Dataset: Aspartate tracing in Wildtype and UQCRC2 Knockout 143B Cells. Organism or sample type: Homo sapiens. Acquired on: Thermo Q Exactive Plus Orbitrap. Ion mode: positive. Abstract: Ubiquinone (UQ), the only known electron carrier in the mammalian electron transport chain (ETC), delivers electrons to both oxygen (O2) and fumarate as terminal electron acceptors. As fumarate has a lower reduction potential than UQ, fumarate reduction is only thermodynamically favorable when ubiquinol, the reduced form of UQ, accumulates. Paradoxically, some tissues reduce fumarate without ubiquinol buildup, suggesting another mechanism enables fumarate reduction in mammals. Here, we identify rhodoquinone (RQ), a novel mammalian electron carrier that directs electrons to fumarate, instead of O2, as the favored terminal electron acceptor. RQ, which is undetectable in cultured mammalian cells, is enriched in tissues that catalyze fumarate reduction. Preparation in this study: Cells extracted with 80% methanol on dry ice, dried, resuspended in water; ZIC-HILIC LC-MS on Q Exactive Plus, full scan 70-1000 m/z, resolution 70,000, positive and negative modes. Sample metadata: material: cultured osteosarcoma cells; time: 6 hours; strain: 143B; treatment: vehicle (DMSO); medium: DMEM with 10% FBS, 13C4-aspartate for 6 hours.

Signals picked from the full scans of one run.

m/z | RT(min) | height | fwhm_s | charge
260.193 | 4.46 | 5.8e4 | 192 | -
89.025 | 4.46 | 4.8e4 | 23 | -
552.634 | 4.46 | 4.5e4 | 7 | -
148.133 | 4.46 | 4.5e4 | 7 | -
143.081 | 4.46 | 3.2e4 | 23 | -
220.092 | 4.48 | 1.4e5 | 12 | -
220.139 | 4.48 | 1.2e5 | 17 | -
194.984 | 4.48 | 1.2e5 | 19 | -
142.086 | 4.48 | 1.2e5 | 96 | -
475.169 | 4.48 | 7.5e4 | 30 | -
168.138 | 4.48 | 6.9e4 | 293 | -
495.148 | 4.48 | 6.6e4 | 20 | -
88.079 | 4.48 | 6.3e4 | 20 | -
488.394 | 4.48 | 5.8e4 | 137 | -
229.235 | 4.48 | 5.3e4 | 116 | -
124.112 | 4.48 | 4.5e4 | 48 | -
213.138 | 4.51 | 1.6e5 | 10 | -
264.082 | 4.51 | 1.2e5 | 27 | -
220.143 | 4.51 | 1.1e5 | 16 | -
153.139 | 4.51 | 1.0e5 | 10 | -
223.125 | 4.51 | 9.6e4 | 17 | -
220.224 | 4.51 | 8.7e4 | 22 | -
245.117 | 4.51 | 7.7e4 | 22 | -
259.077 | 4.51 | 7.6e4 | 29 | -
210.134 | 4.51 | 7.1e4 | 19 | -
99.056 | 4.51 | 6.7e4 | 43 | -
483.193 | 4.51 | 5.0e4 | 16 | -
226.126 | 4.51 | 5.0e4 | 17 | -
462.214 | 4.51 | 4.5e4 | 14 | -
176.093 | 4.51 | 4.0e4 | 22 | -
327.201 | 4.51 | 3.8e4 | 12 | -
250.201 | 4.51 | 3.3e4 | 6 | -
324.091 | 4.53 | 1.7e5 | 26 | -
160.097 | 4.53 | 1.3e5 | 33 | -
461.196 | 4.53 | 8.9e4 | 17 | -
492.272 | 4.53 | 8.9e4 | 17 | -
521.326 | 4.53 | 5.4e4 | 14 | -
173.155 | 4.53 | 4.8e4 | 17 | -
220.097 | 4.55 | 1.4e5 | 20 | -
220.086 | 4.55 | 1.0e5 | 16 | -
